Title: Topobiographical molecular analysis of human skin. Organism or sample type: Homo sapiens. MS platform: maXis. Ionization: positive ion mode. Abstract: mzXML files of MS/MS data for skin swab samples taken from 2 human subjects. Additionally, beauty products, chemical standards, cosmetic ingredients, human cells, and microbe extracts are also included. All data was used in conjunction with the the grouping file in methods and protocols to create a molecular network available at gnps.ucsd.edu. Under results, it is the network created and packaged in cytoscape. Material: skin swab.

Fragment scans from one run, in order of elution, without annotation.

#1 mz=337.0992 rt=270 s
95.0500	3
115.0562	3
123.0788	3
125.0965	5
133.0998	3
140.9606	3
144.0435	3
197.0336	3
224.1930	3
231.0528	3
290.1225	3
305.2139	3
314.7592	3
319.1446	3
319.6705	3
335.1785	10
335.2202	6
337.1035	100

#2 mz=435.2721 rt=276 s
205.1813	11
223.1494	11
227.1265	30
229.1408	24
230.1471	15
245.1373	12
295.1902	11
307.1970	11
340.1688	13
365.1309	17
397.2641	12
399.2381	30
401.2330	11
417.2565	13
418.2550	15
433.1799	21
433.2584	53
435.2692	100

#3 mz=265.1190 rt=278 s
111.0411	3
129.0224	3
141.0221	4
147.0344	4
159.0317	1
185.0112	8
201.1134	2
202.0617	2
203.0245	4
204.0806	2
221.0312	3
223.0917	2
229.0910	12
233.1244	2
239.0600	2
249.1898	2
257.0701	5
265.1190	100

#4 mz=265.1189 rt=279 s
125.0573	4
129.0203	5
135.0774	3
147.0305	7
180.0337	3
185.0113	6
201.1122	6
205.1557	3
221.0337	3
223.0900	3
229.0887	13
234.1091	4
239.0463	4
244.1558	4
247.1281	4
256.1988	3
257.0646	5
265.1194	100

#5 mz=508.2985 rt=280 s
100.0829	7
111.0433	16
127.1112	7
129.0526	12
201.1085	17
273.1674	96
274.1781	15
283.1629	9
360.1601	9
380.1829	8
401.2139	100
402.2184	22
472.7574	8
473.2744	70
474.2769	30
475.2808	21
491.2732	20
493.2841	9

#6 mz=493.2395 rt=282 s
161.0953	7
163.0051	5
183.1172	6
204.0808	5
217.0148	5
235.1690	5
249.1234	5
265.1048	5
266.0162	5
295.1307	5
327.1503	5
335.2039	5
339.1869	5
357.2643	5
401.1691	5
461.2857	5
475.2898	9
493.2390	100

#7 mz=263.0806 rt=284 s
101.0584	5
127.0775	4
132.0434	10
135.0769	8
153.0739	4
177.1298	4
190.0672	5
191.0988	5
193.0869	6
209.1503	5
216.0666	5
219.0881	7
234.0708	5
234.1061	5
247.1308	5
261.1081	67
261.1408	6
263.0806	100

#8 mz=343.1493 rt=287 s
99.0453	5
105.0327	32
106.0364	8
139.1115	5
163.0735	100
164.0771	16
165.0814	6
197.1481	5
215.0687	6
219.0728	5
227.2039	5
247.1035	6
261.1102	5
270.2255	6
291.1884	5
313.1003	5
324.1008	5
341.2293	5

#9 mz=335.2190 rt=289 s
105.0308	7
106.0383	8
149.0568	9
150.0595	15
151.0670	9
152.0670	7
170.1069	7
183.1414	6
193.1211	7
195.0294	8
225.1139	7
237.1150	7
245.0669	7
259.1605	7
318.1581	7
320.2040	7
333.1604	27
335.2150	100

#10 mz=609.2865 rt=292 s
109.0990	7
167.1020	8
168.1084	6
209.0756	9
222.1171	6
231.0529	6
285.1370	7
337.1971	9
360.2203	7
365.1368	8
388.2377	7
403.2105	8
540.3492	7
571.2933	7
606.3430	7
607.3275	8
607.4095	8
609.2886	100

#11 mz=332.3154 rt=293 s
93.0679	9
98.9840	14
105.0326	34
111.1197	9
149.0591	100
150.0594	16
151.0668	11
173.1168	15
184.1140	9
195.1017	8
233.1155	9
233.1944	8
251.2082	9
279.2288	11
284.1563	10
288.1247	8
309.1760	8
332.3139	71

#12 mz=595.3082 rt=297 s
111.0485	4
117.0718	4
119.0863	6
125.0929	5
133.0874	4
146.0910	4
149.0543	4
209.0785	5
213.1129	7
228.1258	4
279.1592	7
305.1689	5
337.0995	4
365.1353	5
520.3330	5
592.3286	4
593.3241	11
595.3069	100

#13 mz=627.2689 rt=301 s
125.0988	7
195.0329	10
209.0458	12
213.0398	22
213.1087	13
227.0589	24
227.1275	8
228.0643	9
231.0528	9
245.0676	20
246.0719	10
249.0628	14
263.0793	14
349.2008	7
609.3552	9
625.3165	7
625.3657	14
627.2711	100

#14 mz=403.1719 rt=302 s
121.1005	9
153.0886	8
164.0729	8
174.1183	8
207.1339	8
233.0760	9
289.1515	8
320.2502	9
321.1688	8
329.1562	8
344.1663	8
365.1802	8
365.2600	8
381.1989	8
393.6978	8
400.3252	8
401.2255	12
403.1704	100

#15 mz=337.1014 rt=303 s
101.0618	2
110.9793	3
131.0845	2
135.0843	3
151.1173	2
163.0279	2
183.0984	3
209.1129	3
209.1503	3
266.1653	3
295.1868	2
302.1478	2
314.1881	3
319.1980	4
321.1617	4
335.1727	2
335.2204	3
337.1030	100

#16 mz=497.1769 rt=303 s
101.0937	5
135.0566	5
165.1238	6
180.9980	5
213.1013	5
227.1229	6
233.0740	5
261.1063	16
309.2025	5
361.2020	6
366.1688	6
379.2528	6
429.2188	5
453.2209	6
459.2809	8
477.3167	6
495.2529	6
497.1781	100

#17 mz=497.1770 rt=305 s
125.0907	8
127.1134	8
141.0953	7
177.0955	8
191.0986	9
207.0997	7
224.0742	8
245.1405	7
261.1107	12
275.1072	7
291.1895	10
294.1222	7
302.9952	7
447.3108	7
461.2175	7
465.2494	7
495.3400	11
497.1787	100

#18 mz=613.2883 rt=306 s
101.0598	8
129.0574	8
149.0966	9
178.0890	8
193.0963	9
199.0582	9
217.0703	10
227.0586	20
233.1094	13
245.0704	34
245.1349	8
263.0764	9
281.0862	9
562.3358	9
597.3454	9
598.3300	8
611.3231	16
613.2911	100

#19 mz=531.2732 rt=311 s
91.0547	9
97.0315	8
119.0840	100
133.0651	11
134.0673	8
179.1119	8
209.1598	8
236.1212	9
263.1275	18
277.1223	9
307.1195	16
311.2069	9
379.1987	9
397.1975	13
497.3524	9
515.3388	10
529.2624	9
531.2739	26

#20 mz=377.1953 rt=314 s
105.0323	14
111.0438	4
116.9836	1
123.0426	2
129.0531	3
153.1273	2
155.1051	1
177.0903	25
178.0924	4
183.0999	3
184.1015	1
191.1787	2
195.1006	1
201.1129	3
226.0829	1
255.1578	2
375.2217	1
377.1948	100

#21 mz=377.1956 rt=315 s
105.0324	17
106.0347	2
111.0416	3
129.0539	2
137.0963	2
160.0855	3
165.0864	3
177.0897	42
178.0926	4
183.0986	6
184.1059	2
191.1791	5
201.1138	2
233.1671	2
255.1550	4
277.1255	2
285.1122	2
377.1946	100

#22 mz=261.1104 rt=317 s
127.0775	9
143.0027	9
185.1498	14
186.1537	8
200.0536	9
202.1003	9
203.0511	7
215.0599	7
225.1050	8
225.1826	13
232.0846	8
242.1160	9
259.1603	5
261.1072	100

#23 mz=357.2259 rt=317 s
105.0331	45
109.0691	7
109.0982	7
114.0986	7
114.1390	7
127.1112	7
135.1190	7
136.0775	7
163.0742	100
217.0881	7
219.1169	7
222.1142	7
223.1317	7
257.0907	8
285.1324	8
296.1681	8
355.1106	8
355.2774	8

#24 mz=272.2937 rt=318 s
120.1202	5
124.0832	4
133.1044	4
139.1068	4
149.0567	4
181.0596	5
187.0608	4
193.1903	4
201.1207	4
202.0353	4
206.0909	4
235.2042	8
239.1184	4
247.1473	4
266.1556	5
270.0392	4
270.3144	83
272.2921	100

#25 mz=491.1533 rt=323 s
105.0326	9
149.0587	12
334.0959	100
335.0978	6
371.0800	6
475.1048	14

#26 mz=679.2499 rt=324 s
179.0002	5
337.1039	67
338.1061	18
365.1352	100
365.1908	8
365.2295	7
366.1374	39
367.1383	7
623.2589	4

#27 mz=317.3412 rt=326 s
105.0326	30
133.1021	4
135.1121	5
149.0586	100
150.0603	12
263.2366	7

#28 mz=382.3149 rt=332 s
123.0423	14
131.0731	8
133.0846	26
151.0928	16
171.1691	10
193.1249	8
194.0949	7
195.1200	9
197.0504	7
214.0959	8
215.2009	20
239.1469	42
263.2090	10
320.2869	22
321.2508	9
365.2893	100
366.2912	20
367.2895	10

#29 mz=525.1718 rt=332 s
106.0362	7
153.0985	5
154.9466	6
183.1334	5
208.0448	6
221.1434	7
273.0729	7
340.1872	5
360.2682	7
360.6883	5
452.3326	6
491.3668	7
492.3745	7
507.2866	6
509.3530	8
523.2877	7
523.3197	14
525.1712	100

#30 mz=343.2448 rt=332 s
105.0334	61
123.0489	8
137.0905	8
153.0911	9
154.9367	7
155.1084	7
163.0746	100
164.0770	11
193.1223	18
194.1309	10
207.1139	7
225.2273	7
287.1738	7
291.1941	14
292.2033	10
314.1600	9
341.3580	13
343.2412	20

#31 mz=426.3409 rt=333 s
119.0509	16
125.0951	14
133.0854	35
136.9197	13
171.1722	12
177.0902	40
177.1067	16
191.1066	65
221.1327	16
283.1742	21
284.1698	10
341.1295	27
342.1282	10
364.1400	12
391.2480	11
409.3143	100
410.3175	30
426.3380	21

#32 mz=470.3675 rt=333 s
117.0924	8
133.0845	16
177.1103	27
208.1365	8
221.1383	10
259.2253	23
260.2338	9
266.1717	9
273.1677	13
283.1822	11
327.1964	22
328.2039	12
365.2854	9
401.2148	12
418.7268	8
453.3403	100
454.3461	25
470.3658	60

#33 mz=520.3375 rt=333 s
95.0849	14
124.9981	36
149.0240	17
149.0600	14
161.1397	14
165.1263	16
184.0726	100
185.1316	22
187.0832	15
193.1239	16
208.0362	15
293.0421	14
293.1068	14
337.1928	14
337.2705	14
359.6770	14
507.4880	14
517.2711	16

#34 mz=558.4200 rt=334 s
121.1021	4
133.0852	5
177.1091	5
215.1985	19
221.1353	8
227.1221	4
245.1353	4
259.2255	5
283.1718	5
327.1861	6
371.2386	6
415.2547	8
453.3358	5
458.2419	4
541.3917	42
542.3901	18
543.3176	5
558.4186	100

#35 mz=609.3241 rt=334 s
94.0718	6
107.0834	13
191.1051	6
205.1301	6
227.1252	8
231.0408	6
245.1385	6
247.1284	6
337.0991	12
398.1364	6
529.8269	6
562.5196	7
574.3145	8
595.3611	9
607.1683	6
607.3308	12
607.3978	100
609.3227	72

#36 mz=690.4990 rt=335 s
149.0980	6
171.1178	7
177.1092	6
200.0901	6
212.1368	7
281.1181	9
288.1855	6
295.1664	7
323.1887	8
351.2509	7
415.2436	12
594.5465	7
640.3543	7
669.6558	7
673.4003	10
673.4700	20
687.3923	8
690.4982	100

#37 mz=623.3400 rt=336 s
118.0828	9
124.1098	8
125.0976	9
133.0998	22
185.0973	10
209.1149	14
233.1649	8
337.1051	9
365.1325	22
437.2486	11
498.7965	8
541.7412	9
579.3024	9
609.3541	11
620.3932	11
621.3307	19
621.3725	10
623.3401	100

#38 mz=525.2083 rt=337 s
105.0302	9
105.0758	7
137.0955	6
139.0726	6
149.0640	6
163.0733	6
183.0993	10
199.1715	15
205.0788	6
257.1353	7
264.2130	6
341.2330	7
467.3151	9
481.7344	6
496.2377	7
523.2752	6
523.3132	7
525.2090	100

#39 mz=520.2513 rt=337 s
98.9839	32
103.0400	20
104.1057	30
105.0328	41
107.0829	22
125.0002	36
163.0748	100
184.0736	65
193.1349	20
205.1158	22
221.1157	29
239.1240	21
255.0926	20
329.1976	27
366.2182	22
498.9918	34
507.4856	33
518.3091	21

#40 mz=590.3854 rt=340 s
143.0764	18
149.0601	32
227.1246	20
329.1922	14
333.1975	19
337.1040	16
346.7122	14
351.1185	28
382.2438	13
399.2414	13
410.3260	100
411.3266	19
518.2441	13
571.3134	18
572.3759	13
573.3793	28
574.3782	30
588.3708	13

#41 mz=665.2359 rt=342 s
141.1136	11
189.1522	8
206.1679	7
223.1317	7
229.0446	7
229.1379	7
271.2231	7
337.1021	78
338.1038	10
351.1193	100
352.1215	14
353.1300	9
359.1947	8
365.1321	13
487.3495	7
620.3290	7
643.5530	7
663.3549	7

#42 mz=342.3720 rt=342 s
105.0321	40
105.0660	7
106.0506	8
117.0739	8
149.0252	7
149.0541	12
163.0736	100
164.0781	9
199.1323	8
220.1039	8
229.9874	8
237.1794	8
309.2040	8
312.1335	8
317.1708	11
325.2256	10
339.7986	10
342.3684	58

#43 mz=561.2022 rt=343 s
92.0599	8
105.0497	7
113.0435	7
173.1298	8
228.1278	7
289.0907	8
315.2020	7
337.1052	9
401.2155	11
402.2276	7
411.2990	7
415.2481	8
417.2175	7
510.5024	8
525.3399	9
555.3002	8
559.3193	13
561.2018	100

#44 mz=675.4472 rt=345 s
119.0844	12
163.0741	14
199.1099	13
209.0957	14
315.1145	11
331.2805	38
335.1894	11
335.2137	14
337.1012	44
365.1344	100
366.1402	13
417.1784	10
485.3268	13
641.4167	14
657.4420	19
658.4468	10
673.4067	11
675.4390	11

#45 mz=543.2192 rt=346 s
143.1046	16
183.1361	10
227.1240	10
293.1138	8
337.0981	15
369.2379	9
480.9758	13
498.4900	22
507.3752	12
507.4962	19
509.3148	9
511.3252	8
512.7781	8
529.3047	9
540.3154	10
541.3117	9
541.3463	10
543.2191	100

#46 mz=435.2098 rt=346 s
105.0375	4
115.0768	9
116.0330	4
221.0539	8
321.1438	100
322.1459	16
433.2899	6
435.2094	45

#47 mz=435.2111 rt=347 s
115.0747	11
203.0443	7
221.0566	4
321.1422	100
322.1459	14
323.1480	4
435.2103	54

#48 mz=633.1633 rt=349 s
127.0775	12
153.0274	12
159.1045	11
163.0709	14
305.2095	15
307.0934	100
308.0924	31
309.2026	11
317.1519	10
335.1748	14
337.0969	12
349.0588	76
350.0649	14
415.2479	10
425.2369	10
443.2496	12
597.3592	12
631.3943	14

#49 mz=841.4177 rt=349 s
183.1011	2
201.1115	6
227.1200	2
273.1689	2
295.1509	2
337.0976	2
369.1505	3
401.2150	4
441.2042	5
474.2686	2
495.2532	2
569.2522	3
641.3115	3
642.3054	2
837.4557	2
838.4627	4
839.4605	3
841.4177	100

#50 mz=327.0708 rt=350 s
91.0516	20
127.1134	20
145.1217	19
149.0640	24
152.0624	100
168.0555	19
169.0592	21
180.1084	24
193.1599	19
207.1769	19
211.1274	28
251.0444	28
275.1961	23
285.2755	62
293.2041	20
307.1901	21
311.1872	19
325.2278	19

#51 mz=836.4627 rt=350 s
125.0982	18
129.0520	23
163.1150	18
167.1200	19
197.1230	29
201.1101	100
245.9329	22
273.1665	46
275.1830	19
374.2248	18
401.2133	30
473.2705	27
601.3253	30
695.3660	20
801.4255	50
803.4637	31
819.4361	24
836.4614	81

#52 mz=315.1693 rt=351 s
105.0328	24
121.1027	6
139.1420	5
143.0693	6
145.1050	7
149.0582	100
149.1360	6
150.0630	11
175.0115	5
177.0892	8
185.0432	5
218.9993	5
241.1487	6
279.2309	10
281.2348	5
306.6782	6
313.2327	12
315.1699	19

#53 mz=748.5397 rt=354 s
133.0838	4
177.1119	7
185.0756	3
185.1974	3
189.1331	3
229.2142	5
247.0910	3
267.1697	3
273.2410	7
397.2365	4
405.2211	5
411.2788	3
562.0152	3
591.3658	4
731.5086	18
732.5107	10
746.4483	3
748.5399	100

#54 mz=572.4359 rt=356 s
91.0520	3
133.0852	15
135.1098	3
155.0990	4
177.1116	16
221.1390	6
233.0777	4
239.1409	4
273.2404	5
274.2427	6
283.1728	4
365.1370	6
399.2386	5
467.3541	4
555.4092	47
556.4113	16
557.4143	9
572.4354	100

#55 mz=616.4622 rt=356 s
133.0563	6
133.0850	10
141.1614	6
147.0682	5
177.1095	14
227.0630	6
265.1620	6
273.2416	11
274.2443	6
365.1307	16
376.6748	6
393.2681	7
398.3507	7
459.2820	7
599.4377	22
600.4397	12
613.3633	6
616.4655	100

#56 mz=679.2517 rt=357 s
109.1003	5
113.0223	6
121.1027	5
231.1133	5
335.2137	11
336.2148	5
337.1039	80
338.1042	22
339.1119	5
352.8549	6
365.1355	100
366.1390	27
453.2874	7
595.2592	5
621.4292	6
653.3797	5
677.3175	8
677.3756	5

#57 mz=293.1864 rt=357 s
98.9818	12
109.0629	7
137.0998	7
137.1324	7
145.1025	7
147.1116	7
149.0956	10
152.1087	6
153.0300	100
153.0960	7
154.0373	8
169.1281	8
171.1405	6
182.1097	7
219.1728	6
249.1472	8
277.2071	6
291.1866	8

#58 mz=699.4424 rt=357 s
105.0323	11
123.0805	9
163.0739	28
183.1172	13
207.0709	9
227.0690	9
227.1499	10
275.1433	9
311.2068	10
343.1565	11
355.1554	9
381.1912	9
383.1360	10
475.1679	10
512.3459	10
681.4444	12
697.4060	20
699.4404	100

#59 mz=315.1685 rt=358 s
105.0315	25
107.0685	6
107.0829	6
133.0975	10
139.0036	7
147.1188	6
149.0587	100
150.0618	10
157.1195	7
177.0889	6
181.1585	7
187.1287	7
233.0669	8
240.1678	6
282.1423	8
310.6810	7
313.2144	21
315.1687	39

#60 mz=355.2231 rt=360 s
98.9828	35
125.0042	10
147.1140	17
160.0187	10
165.1264	9
183.1361	13
191.1480	10
199.0718	100
200.0451	10
200.0738	23
201.0785	9
209.1504	11
255.1353	71
285.1828	10
299.1597	26
315.1704	22
344.2181	10
355.2241	22

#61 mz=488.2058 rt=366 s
105.0325	10
177.0896	9
226.0864	7
257.0682	7
275.0788	12
317.1317	100
318.1349	10
319.1299	5
379.1065	4
385.1157	5
457.1736	17
458.1742	6

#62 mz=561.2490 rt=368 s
105.0324	5
163.0764	6
281.0436	9
299.0547	10
337.1075	42
338.1115	5
355.1175	23
362.1259	31
381.1021	5
390.1744	100
390.6768	49
391.1770	13
391.6774	4
392.1750	5
399.1119	5
503.1350	9
561.2477	18

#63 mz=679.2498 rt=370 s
337.1035	43
338.1076	11
365.1335	100
366.1369	22
367.1428	10

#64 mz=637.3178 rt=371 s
124.9995	11
171.1118	7
184.0681	11
319.1887	8
337.1028	14
337.2055	13
339.2088	8
354.2343	7
365.1383	12
366.1414	7
398.6523	7
415.2354	10
433.2979	8
467.2615	8
634.3685	12
635.3950	16
635.4537	11
637.3166	100

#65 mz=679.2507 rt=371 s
123.0776	6
337.1032	57
338.1064	16
355.2172	5
365.1347	100
366.1363	34
367.2444	8
677.4299	5

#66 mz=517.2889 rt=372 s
102.0596	6
111.0422	5
121.1058	6
129.0529	10
145.1026	6
201.1512	5
207.1740	8
227.1223	9
245.1342	11
311.2540	7
313.1586	8
430.7525	6
481.3464	14
499.3621	6
514.3126	6
515.3631	10
515.4420	6
517.2885	100

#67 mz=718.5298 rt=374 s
125.0595	3
133.0841	3
134.0856	3
177.1140	5
200.2110	2
243.2345	4
287.2574	5
309.1904	3
353.2226	2
365.1330	6
366.1373	3
375.2228	5
455.3364	4
547.3314	5
657.4911	2
701.5010	14
702.5107	9
718.5301	100

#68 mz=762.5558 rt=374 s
105.0354	5
117.0906	11
149.0543	7
155.1446	5
221.1363	8
227.1279	7
293.2124	5
295.1493	5
339.2381	5
343.1823	5
365.1346	5
392.2397	5
421.2301	17
653.6694	5
743.4595	5
745.5332	19
746.5364	14
762.5556	100

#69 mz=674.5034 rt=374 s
133.0905	5
149.0584	4
159.1161	3
163.0766	3
243.2278	3
265.1690	5
337.1042	9
365.1336	34
366.1375	4
453.3285	3
455.2124	5
463.3654	4
485.7224	4
655.3705	3
657.4745	20
658.4833	11
659.4841	8
674.5029	100

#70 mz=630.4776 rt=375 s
133.0848	7
137.1326	3
177.1107	3
221.1385	5
243.2308	6
287.2552	6
309.1892	3
317.2079	3
337.1071	3
353.2145	2
371.2278	2
459.2786	6
460.2748	2
569.4229	3
613.4503	37
614.4535	12
615.4540	3
630.4763	100

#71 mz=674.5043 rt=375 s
117.0975	4
133.0857	7
150.1364	5
159.1160	4
163.0768	8
177.1104	7
243.2294	7
265.1622	5
337.1023	14
365.1341	16
640.4071	5
641.3558	5
653.4058	5
657.4796	19
658.4751	16
659.4835	6
671.4017	5
674.5043	100

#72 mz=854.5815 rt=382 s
119.0874	4
131.0777	5
177.0901	5
247.2055	6
255.1276	4
273.2175	4
293.8460	4
324.3800	4
397.1810	4
461.2473	4
486.3317	4
637.2941	5
709.7986	4
817.4883	6
837.5546	8
851.5811	7
852.6069	4
854.5826	100

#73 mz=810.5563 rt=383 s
123.0795	4
133.0845	6
143.0860	4
177.1236	6
193.0521	5
247.2082	10
248.2058	5
273.2208	4
303.1419	4
319.2158	8
365.1411	5
466.2908	6
523.2849	5
729.3998	6
776.4277	4
793.5253	20
794.5433	5
810.5580	100

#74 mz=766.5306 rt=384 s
106.0751	3
117.0911	3
125.0973	3
133.0858	3
137.1347	3
147.0786	3
163.1091	4
221.1414	3
297.1644	4
446.2388	3
749.5038	12
750.5012	3
751.5090	5
763.3168	3
763.5122	4
764.4552	4
764.5148	3
766.5306	100
